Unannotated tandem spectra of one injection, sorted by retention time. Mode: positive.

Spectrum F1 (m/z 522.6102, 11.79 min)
216.9245/81;227.1972/100;265.2483/72;435.2280/72;440.2315/69;483.3378/75;487.3013/66;503.3015/85;519.3151/84;519.7822/78

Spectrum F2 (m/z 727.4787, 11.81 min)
119.0884/48;158.9615/67;252.8782/30;256.9666/31;297.9583/32;601.3363/33;685.4347/100;686.4333/37;725.3823/31;725.4964/64

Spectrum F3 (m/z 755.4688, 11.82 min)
655.3129/4;694.3502/5;695.3447/7;696.3526/5;697.3509/4;709.3766/4;710.3818/31;711.3802/100;712.3825/50;713.3815/17

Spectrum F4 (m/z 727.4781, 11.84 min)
111.0446/22;158.9620/25;161.1314/24;226.9527/39;267.2667/32;524.8485/28;685.4340/100;686.4404/74;723.5938/37;725.4897/25

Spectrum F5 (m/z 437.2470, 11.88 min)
149.0202/79;198.8389/89;215.0561/83;267.1604/79;268.9782/87;304.9710/79;308.9939/87;330.3492/100;347.2195/96;382.7183/74

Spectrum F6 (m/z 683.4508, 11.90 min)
171.0617/63;200.9574/63;227.0897/59;362.9269/100;420.8874/58;505.7581/59;599.3068/58;613.3472/68;615.3674/58;681.4300/92

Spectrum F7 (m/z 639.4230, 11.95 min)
122.0961/49;129.9937/27;158.9633/56;226.9494/52;284.2728/29;324.1480/29;401.9290/31;569.3094/100;570.3158/49;605.3494/28

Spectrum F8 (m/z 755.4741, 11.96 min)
449.1455/2;694.3523/2;696.3530/6;709.3809/3;710.3832/42;711.3806/100;712.3828/51;713.3863/17;714.3902/4;751.4030/3

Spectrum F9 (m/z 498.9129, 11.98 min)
106.0429/9;121.8389/9;158.9652/11;226.9512/100;227.9557/10;362.9231/19;455.3058/11;458.9505/10;474.7776/11;497.2652/13

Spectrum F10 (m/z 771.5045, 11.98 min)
158.9640/26;226.9492/100;430.9160/31;431.9203/17;494.4205/12;498.8947/41;566.8882/23;634.8763/14;703.4244/11;769.5068/14

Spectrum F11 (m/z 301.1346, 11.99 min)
111.0466/63;133.0856/64;185.8875/100;231.0958/63;264.7949/61;266.9230/68;283.1691/76

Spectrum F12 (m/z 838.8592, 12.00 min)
158.9646/13;226.9515/100;430.9104/17;476.3309/11;566.8937/38;634.8745/12;702.8624/15;770.8514/17;772.4830/10;835.5851/18

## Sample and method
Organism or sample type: Pseudomonas
Acquired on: maXis
Preparation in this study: Bacterial cultures extracted with ethyl acetate or methanol; LC-MS on a maXis qTOF.
Extract: ethyl acetate
Study: Pseudomonas Isolates HumanLung CF
MassIVE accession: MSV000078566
